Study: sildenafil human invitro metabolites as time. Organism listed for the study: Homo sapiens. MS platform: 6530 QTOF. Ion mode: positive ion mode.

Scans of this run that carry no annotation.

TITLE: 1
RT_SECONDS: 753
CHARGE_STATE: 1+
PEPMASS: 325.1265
298.234 6
291.181 7
291.124 31
282.894 13
262.887 6
251.835 6
221.079 10
220.922 45
206.901 11
202.907 100
197.004 6
192.877 18
184.892 26
183.181 9
181.104 47
169.121 22
134.890 57
105.032 7
$$$$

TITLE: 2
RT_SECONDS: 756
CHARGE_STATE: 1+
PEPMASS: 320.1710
220.913 14
220.098 30
203.246 12
202.910 63
193.121 11
192.882 11
192.850 15
173.022 31
171.915 28
170.929 15
160.073 22
143.039 36
128.945 13
125.059 11
110.973 19
107.895 12
101.049 11
100.049 100
$$$$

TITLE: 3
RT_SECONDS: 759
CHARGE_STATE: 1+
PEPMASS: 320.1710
207.098 22
203.757 8
202.910 22
201.919 14
189.027 11
184.891 18
176.945 26
159.893 40
139.949 10
139.915 23
132.995 8
126.052 9
124.990 19
122.951 18
112.985 34
101.044 10
100.123 7
100.048 100
$$$$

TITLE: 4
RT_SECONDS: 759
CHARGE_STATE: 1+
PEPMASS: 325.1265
308.966 5
246.919 7
246.867 19
234.269 7
202.905 100
188.908 34
187.095 14
184.906 9
178.906 9
147.059 6
147.011 28
122.091 6
$$$$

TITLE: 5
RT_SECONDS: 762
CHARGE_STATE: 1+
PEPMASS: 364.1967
291.842 18
258.871 18
232.874 28
221.105 8
220.921 100
216.896 8
214.850 21
202.878 27
169.962 14
157.102 34
144.076 14
131.081 16
120.014 10
119.994 11
117.061 24
115.005 31
100.856 9
100.045 26
$$$$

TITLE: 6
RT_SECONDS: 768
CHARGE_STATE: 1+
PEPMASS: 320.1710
274.844 10
211.147 8
210.891 6
203.929 6
203.906 7
202.908 9
198.892 4
184.901 46
177.832 5
148.915 8
141.886 7
128.894 16
108.999 24
108.087 6
101.043 7
100.933 20
100.115 7
100.048 100
$$$$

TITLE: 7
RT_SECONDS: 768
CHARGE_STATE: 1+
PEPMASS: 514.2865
356.868 4
356.813 8
355.000 7
282.079 7
214.076 31
194.964 5
162.080 17
161.075 5
120.073 30
115.085 33
114.890 9
100.044 100
$$$$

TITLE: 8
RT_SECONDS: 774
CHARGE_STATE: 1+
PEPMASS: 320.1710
311.194 5
230.864 22
211.867 21
202.905 49
199.121 5
187.913 25
183.911 7
180.076 11
175.804 5
142.954 14
138.929 9
127.863 10
125.941 9
118.959 5
118.919 18
101.053 11
100.099 8
100.046 100
$$$$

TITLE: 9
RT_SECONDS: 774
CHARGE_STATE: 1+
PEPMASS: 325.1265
229.874 4
220.918 12
202.906 41
180.198 11
180.100 100
160.914 5
151.859 12
127.870 11
$$$$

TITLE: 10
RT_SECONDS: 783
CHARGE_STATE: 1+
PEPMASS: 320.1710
256.843 40
215.025 8
204.179 11
202.907 67
198.888 44
185.857 6
184.907 20
143.021 8
136.960 39
134.896 27
129.064 7
128.939 11
124.897 43
111.058 39
105.023 9
104.992 51
101.049 29
100.048 100
$$$$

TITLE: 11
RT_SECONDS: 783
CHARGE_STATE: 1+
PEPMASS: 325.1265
273.912 23
221.877 9
220.886 24
214.855 20
209.857 16
205.006 17
202.907 100
194.913 42
192.986 10
192.918 35
184.895 30
182.910 41
162.903 51
152.906 16
152.060 20
112.107 22
110.056 24
105.952 20
$$$$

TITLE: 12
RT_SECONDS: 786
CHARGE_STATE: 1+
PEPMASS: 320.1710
279.220 8
255.832 25
202.908 87
190.924 6
184.088 39
183.902 10
179.904 5
171.075 6
160.907 24
129.880 24
125.055 8
110.063 17
107.851 11
102.052 24
101.067 14
100.931 16
100.095 8
100.048 100
$$$$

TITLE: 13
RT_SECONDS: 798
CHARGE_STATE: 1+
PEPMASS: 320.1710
262.877 28
259.910 13
225.891 11
214.866 8
202.918 32
184.896 18
178.865 10
169.897 9
164.902 11
159.899 12
153.062 12
143.089 17
133.060 16
125.071 8
112.898 8
105.069 16
101.055 45
100.048 100
$$$$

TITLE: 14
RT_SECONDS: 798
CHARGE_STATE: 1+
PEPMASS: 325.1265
319.303 6
301.951 7
262.897 34
258.081 10
253.899 11
228.860 23
220.915 48
202.909 13
194.871 38
187.875 9
165.874 24
165.802 7
152.904 100
131.067 29
128.865 36
125.999 10
123.075 79
103.058 57
$$$$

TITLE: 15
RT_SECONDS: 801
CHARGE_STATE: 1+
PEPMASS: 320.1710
245.037 15
220.917 14
207.110 10
205.097 30
202.909 38
184.902 9
172.064 15
171.098 7
156.953 8
149.955 7
149.904 11
143.976 12
125.085 6
125.058 23
115.928 6
115.901 12
101.986 11
100.046 100
$$$$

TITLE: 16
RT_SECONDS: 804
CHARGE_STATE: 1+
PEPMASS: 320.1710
289.360 7
272.867 7
227.910 13
226.957 7
220.914 12
210.937 7
202.909 100
186.918 30
178.829 26
164.098 6
138.868 13
132.887 24
125.061 15
110.094 18
105.034 22
100.065 13
100.042 14
100.011 7
$$$$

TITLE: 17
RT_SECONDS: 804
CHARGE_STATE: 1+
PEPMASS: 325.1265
266.104 23
244.893 15
219.036 12
202.911 100
197.078 22
196.237 8
176.881 11
166.136 12
157.871 20
134.963 60
130.992 22
124.008 33
115.110 10
114.020 10
108.972 14
107.048 14
106.965 8
100.038 46
$$$$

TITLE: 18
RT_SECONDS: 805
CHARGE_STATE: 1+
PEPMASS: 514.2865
332.801 13
314.954 12
313.120 27
304.796 20
299.716 8
290.128 44
275.096 14
266.036 37
248.194 9
242.888 10
220.944 12
220.877 46
197.091 12
143.068 34
117.058 23
103.021 24
101.047 17
100.047 100
$$$$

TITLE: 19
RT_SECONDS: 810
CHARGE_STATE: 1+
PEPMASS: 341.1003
329.055 5
286.984 5
257.243 5
241.050 26
220.918 100
220.123 5
202.912 65
175.898 19
160.915 5
157.815 6
157.026 5
156.887 16
147.928 13
147.111 5
145.098 16
140.899 18
127.862 5
120.953 20
$$$$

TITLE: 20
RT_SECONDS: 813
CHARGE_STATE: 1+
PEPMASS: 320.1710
274.835 14
230.862 21
224.004 6
221.921 9
202.908 26
189.016 11
188.841 16
184.891 22
182.936 22
182.905 47
166.842 10
140.956 6
140.925 12
131.967 11
125.056 16
113.054 17
100.967 6
100.047 100
$$$$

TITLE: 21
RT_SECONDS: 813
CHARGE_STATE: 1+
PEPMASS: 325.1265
253.096 16
246.868 23
232.903 12
224.025 17
220.915 9
214.855 12
203.903 6
202.906 100
196.062 4
190.210 18
169.811 4
166.961 15
147.074 12
130.917 4
129.073 24
124.020 4
112.879 15
$$$$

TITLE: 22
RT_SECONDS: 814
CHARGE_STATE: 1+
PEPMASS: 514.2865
396.154 4
262.330 6
262.241 8
262.132 100
212.008 14
207.109 14
116.065 16
100.055 10
$$$$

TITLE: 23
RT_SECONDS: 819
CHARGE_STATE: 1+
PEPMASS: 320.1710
315.064 4
220.915 6
213.841 8
207.122 6
202.908 26
184.895 13
172.934 18
162.904 7
157.872 11
154.982 11
130.050 5
118.081 12
113.050 12
108.041 24
101.052 29
100.096 5
100.049 100
$$$$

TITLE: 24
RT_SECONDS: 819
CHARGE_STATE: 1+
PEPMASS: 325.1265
285.071 13
250.092 10
223.074 12
220.919 100
206.949 6
204.919 12
202.904 42
184.896 48
181.065 6
172.950 24
166.906 16
160.088 13
154.893 19
151.072 16
148.954 30
139.916 6
130.892 18
116.978 7
$$$$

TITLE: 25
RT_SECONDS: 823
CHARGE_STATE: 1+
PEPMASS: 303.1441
264.784 17
262.824 19
256.820 25
217.031 42
215.126 66
215.085 70
191.052 63
186.079 45
174.955 33
169.026 80
142.920 95
134.911 42
129.031 28
128.161 23
128.007 84
116.897 28
116.868 89
105.071 100
$$$$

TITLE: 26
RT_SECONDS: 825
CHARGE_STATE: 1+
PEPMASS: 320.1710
310.888 6
215.871 12
203.023 9
202.910 29
200.915 9
184.896 6
171.073 32
164.912 8
159.897 15
137.095 12
128.944 4
125.060 22
123.022 5
122.944 31
119.048 5
113.115 4
100.111 5
100.048 100
$$$$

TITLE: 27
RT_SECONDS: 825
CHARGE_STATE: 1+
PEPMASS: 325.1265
291.125 15
289.067 17
264.873 14
251.080 20
250.086 9
249.081 10
244.871 15
223.088 21
222.070 8
220.919 12
209.079 8
202.911 100
189.029 37
178.918 15
176.018 10
169.935 8
138.057 18
114.906 24
$$$$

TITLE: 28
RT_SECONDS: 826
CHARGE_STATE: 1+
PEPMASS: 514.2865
510.787 15
430.813 15
417.454 9
414.200 6
412.053 34
378.137 33
369.806 31
361.833 11
339.416 18
295.819 12
293.797 36
278.890 10
191.855 13
154.132 12
154.080 29
134.118 9
134.087 28
100.047 100
$$$$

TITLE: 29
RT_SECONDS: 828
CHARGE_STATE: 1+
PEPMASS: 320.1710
316.924 6
273.766 6
250.980 5
203.106 5
202.911 99
193.100 13
184.897 59
176.883 18
168.030 5
156.955 35
145.094 14
140.980 7
140.916 46
137.059 10
122.879 5
101.052 40
100.875 5
100.047 100
$$$$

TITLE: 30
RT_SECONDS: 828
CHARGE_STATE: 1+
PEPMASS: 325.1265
291.111 49
291.061 19
286.120 28
245.888 16
244.886 16
232.858 39
224.085 42
222.072 16
221.062 17
220.911 50
202.907 100
196.075 24
184.892 20
183.057 69
176.879 63
164.060 18
147.961 29
139.957 16
$$$$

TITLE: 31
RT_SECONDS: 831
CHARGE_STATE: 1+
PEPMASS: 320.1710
220.924 18
202.908 67
184.902 5
140.953 11
138.963 12
126.061 22
125.949 5
125.060 18
115.034 18
109.050 22
100.099 4
100.049 100
$$$$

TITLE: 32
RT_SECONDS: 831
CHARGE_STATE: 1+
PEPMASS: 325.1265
273.112 14
258.051 19
250.099 15
249.080 100
241.021 10
223.070 13
218.968 23
214.864 12
209.062 41
194.086 11
189.023 19
183.065 15
172.948 11
170.078 11
152.908 23
146.039 34
137.014 16
112.091 27
$$$$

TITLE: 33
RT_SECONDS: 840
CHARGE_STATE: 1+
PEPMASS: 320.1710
317.813 11
267.899 6
255.242 5
244.868 8
205.055 13
202.902 72
184.895 7
178.898 11
172.066 11
171.065 5
160.893 5
158.899 12
156.889 9
130.956 25
125.056 29
119.082 7
118.916 15
100.047 100
$$$$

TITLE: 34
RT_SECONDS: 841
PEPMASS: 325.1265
309.049 52
307.035 36
291.042 26
271.109 54
270.090 46
258.023 43
250.082 28
249.083 61
224.088 34
223.077 100
222.069 30
208.049 25
202.906 57
189.014 21
184.890 59
163.053 49
152.901 55
102.042 35
$$$$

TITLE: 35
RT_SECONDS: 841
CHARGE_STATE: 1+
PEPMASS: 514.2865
488.956 10
435.225 5
395.926 6
348.828 24
344.197 5
340.801 9
338.848 7
328.267 6
314.811 17
249.000 16
215.068 36
201.124 6
192.961 26
173.217 6
173.057 53
111.955 6
101.060 13
100.045 100
$$$$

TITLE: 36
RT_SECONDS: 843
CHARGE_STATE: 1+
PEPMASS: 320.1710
220.921 11
205.934 7
202.909 39
200.912 12
198.882 8
188.002 6
153.056 14
152.894 9
122.937 11
114.980 10
102.974 16
101.059 23
100.047 100
$$$$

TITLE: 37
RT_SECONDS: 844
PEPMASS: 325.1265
291.126 37
264.893 15
258.045 15
250.083 17
233.063 13
223.080 100
222.069 64
217.080 20
209.059 44
203.070 24
202.905 33
189.024 25
184.908 21
164.064 15
152.905 23
138.864 18
127.047 17
105.028 37
$$$$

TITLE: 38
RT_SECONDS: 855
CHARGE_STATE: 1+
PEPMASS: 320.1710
224.876 8
220.922 14
218.012 34
213.846 7
203.107 9
202.907 58
200.918 12
186.014 15
172.871 13
159.901 8
158.919 14
151.049 12
125.056 33
112.086 8
110.079 8
106.966 31
100.950 31
100.046 100
$$$$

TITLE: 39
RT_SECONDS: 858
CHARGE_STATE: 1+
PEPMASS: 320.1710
240.860 6
240.834 6
228.041 13
214.849 13
210.938 25
202.972 5
198.895 11
193.144 12
160.908 25
144.910 18
143.014 16
132.983 5
132.078 37
128.940 19
125.058 23
117.958 19
102.949 7
100.047 100
$$$$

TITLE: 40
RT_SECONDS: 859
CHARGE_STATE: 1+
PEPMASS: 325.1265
309.077 10
291.876 15
291.819 31
270.912 10
262.876 12
246.277 14
227.866 21
223.070 26
220.911 23
209.129 10
209.052 29
205.000 12
202.914 100
156.893 37
136.103 31
131.968 16
131.088 40
130.885 11
$$$$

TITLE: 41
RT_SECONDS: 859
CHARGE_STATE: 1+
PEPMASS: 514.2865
387.281 5
387.204 7
387.148 21
375.763 5
331.679 5
304.006 4
203.077 11
172.147 12
151.104 11
128.091 6
128.057 12
121.131 4
117.053 10
100.047 100
$$$$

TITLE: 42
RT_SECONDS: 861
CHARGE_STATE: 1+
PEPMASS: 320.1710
267.830 5
267.795 8
220.922 8
202.910 43
184.892 12
181.980 7
172.868 13
158.920 25
152.914 8
142.946 9
137.027 21
134.975 12
130.074 14
129.064 23
125.056 26
118.087 12
101.054 22
100.048 100
$$$$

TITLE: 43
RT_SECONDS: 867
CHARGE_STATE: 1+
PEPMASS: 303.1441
240.843 16
217.054 12
216.038 11
210.075 9
206.899 20
206.827 37
174.156 12
174.127 31
162.924 15
156.905 40
154.016 40
144.020 12
129.077 10
129.006 17
128.943 100
120.967 10
120.950 13
113.963 21
$$$$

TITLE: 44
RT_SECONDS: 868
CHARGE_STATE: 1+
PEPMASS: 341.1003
265.185 6
238.848 41
232.869 41
220.939 6
204.976 7
204.947 9
202.911 100
184.893 31
147.007 25
143.083 7
137.060 9
136.922 59
134.906 14
128.868 14
118.994 6
118.919 14
112.117 15
110.973 22
$$$$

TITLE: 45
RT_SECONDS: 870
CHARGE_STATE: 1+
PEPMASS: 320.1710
311.005 4
281.963 7
280.099 5
206.118 11
204.102 22
203.223 11
202.898 6
181.096 10
175.002 25
160.900 58
153.091 10
142.906 17
140.960 6
140.915 9
125.060 44
123.078 24
101.054 22
100.047 100
$$$$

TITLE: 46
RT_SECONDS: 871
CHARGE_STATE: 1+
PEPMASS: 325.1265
251.116 7
251.075 12
230.893 7
222.914 6
222.874 5
220.915 30
204.890 19
203.036 5
202.914 100
196.099 4
196.074 5
178.088 7
148.861 7
136.935 11
119.092 9
101.017 23
100.078 9
100.045 39
$$$$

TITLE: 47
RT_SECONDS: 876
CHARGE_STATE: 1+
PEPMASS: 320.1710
258.194 9
218.904 7
204.024 6
202.904 25
200.915 13
189.041 23
184.895 50
171.061 11
156.883 18
154.959 21
152.894 24
145.899 5
144.883 9
142.907 16
107.090 54
101.056 49
101.001 7
100.048 100
$$$$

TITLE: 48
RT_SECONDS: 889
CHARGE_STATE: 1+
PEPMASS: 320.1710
264.894 11
220.922 18
202.911 39
201.056 40
186.916 8
184.902 29
166.128 6
164.887 8
160.908 31
157.003 28
136.930 6
132.973 20
127.038 11
126.940 7
126.117 9
125.054 11
111.896 25
100.048 100
$$$$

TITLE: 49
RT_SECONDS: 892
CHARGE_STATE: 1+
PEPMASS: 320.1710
315.743 5
299.789 5
220.906 8
202.910 24
199.081 6
193.098 18
185.080 6
184.898 7
182.904 19
144.917 6
137.056 18
136.134 7
136.059 14
136.034 24
135.972 16
135.901 100
100.095 6
100.048 100
$$$$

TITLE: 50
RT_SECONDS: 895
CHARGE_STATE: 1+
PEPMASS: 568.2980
562.211 6
535.034 9
510.193 16
466.102 7
367.824 6
353.706 6
325.139 6
305.845 8
299.145 6
258.267 6
227.121 44
215.084 20
171.068 50
131.054 15
125.059 14
116.046 9
112.043 18
100.047 100
$$$$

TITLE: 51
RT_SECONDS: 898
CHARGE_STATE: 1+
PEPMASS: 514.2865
505.103 8
503.145 6
460.852 5
458.174 21
419.183 11
419.119 18
403.025 5
361.818 22
301.098 10
281.302 5
280.950 5
229.100 6
194.940 5
183.143 5
175.046 22
117.047 33
114.961 6
100.046 100
$$$$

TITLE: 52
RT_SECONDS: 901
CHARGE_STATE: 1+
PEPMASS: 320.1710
230.826 14
217.042 9
202.908 65
169.894 13
160.881 24
144.917 18
114.060 11
113.060 14
111.097 14
107.086 11
101.043 13
100.090 5
100.050 100
$$$$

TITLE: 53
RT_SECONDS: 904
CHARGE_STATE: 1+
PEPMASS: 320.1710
290.932 6
220.905 7
212.211 7
202.893 9
192.852 14
190.851 7
188.925 28
185.986 11
184.897 23
182.932 14
144.923 15
144.000 23
142.942 14
134.980 11
134.893 21
129.930 6
125.056 100
100.045 23
$$$$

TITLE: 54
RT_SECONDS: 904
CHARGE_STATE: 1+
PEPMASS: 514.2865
471.160 11
381.762 6
322.795 15
320.849 18
223.998 5
214.919 24
200.008 5
183.101 9
168.150 6
163.926 5
150.065 5
116.983 5
100.046 100
$$$$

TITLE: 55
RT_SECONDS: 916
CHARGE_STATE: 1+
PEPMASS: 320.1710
246.891 6
240.865 7
206.826 6
202.908 24
182.909 17
178.928 9
170.098 7
159.119 5
138.961 5
125.064 27
120.080 11
107.049 5
101.071 5
100.930 19
100.047 100
$$$$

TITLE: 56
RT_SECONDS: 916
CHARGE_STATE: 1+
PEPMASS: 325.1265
244.867 12
227.862 14
221.177 10
220.917 41
213.270 17
204.884 42
202.905 100
187.873 16
182.912 32
180.164 19
169.158 23
158.097 21
155.087 10
132.903 18
131.881 12
119.060 23
115.036 49
106.078 36
$$$$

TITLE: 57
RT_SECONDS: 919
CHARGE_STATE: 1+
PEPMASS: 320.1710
220.912 17
215.118 54
214.851 14
202.905 100
200.916 17
185.228 17
184.901 19
183.115 28
174.902 22
171.058 21
158.979 13
158.947 27
157.025 51
124.049 28
113.060 18
112.902 23
109.010 42
100.050 74
$$$$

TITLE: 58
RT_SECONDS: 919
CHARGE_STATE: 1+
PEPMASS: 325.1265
322.350 7
231.915 7
231.877 8
222.881 17
215.843 15
214.832 33
209.869 21
202.901 100
191.095 9
184.127 17
180.788 7
166.792 6
154.889 11
152.939 10
146.882 11
129.045 7
129.013 18
104.128 7
$$$$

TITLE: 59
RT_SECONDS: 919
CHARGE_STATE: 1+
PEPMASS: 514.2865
441.188 10
434.350 5
392.841 8
379.144 6
333.840 13
328.745 10
303.100 7
288.072 23
271.152 7
271.110 11
255.127 5
255.096 5
244.804 17
234.986 10
161.058 13
137.061 16
117.052 66
100.047 100
$$$$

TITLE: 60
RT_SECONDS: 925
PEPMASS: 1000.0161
983.374 84
893.992 22
807.920 25
799.988 100
774.542 22
709.215 43
670.856 28
649.204 23
571.427 23
525.654 23
481.192 21
437.372 26
400.163 21
380.033 20
312.964 25
292.695 21
148.933 22
131.007 31
$$$$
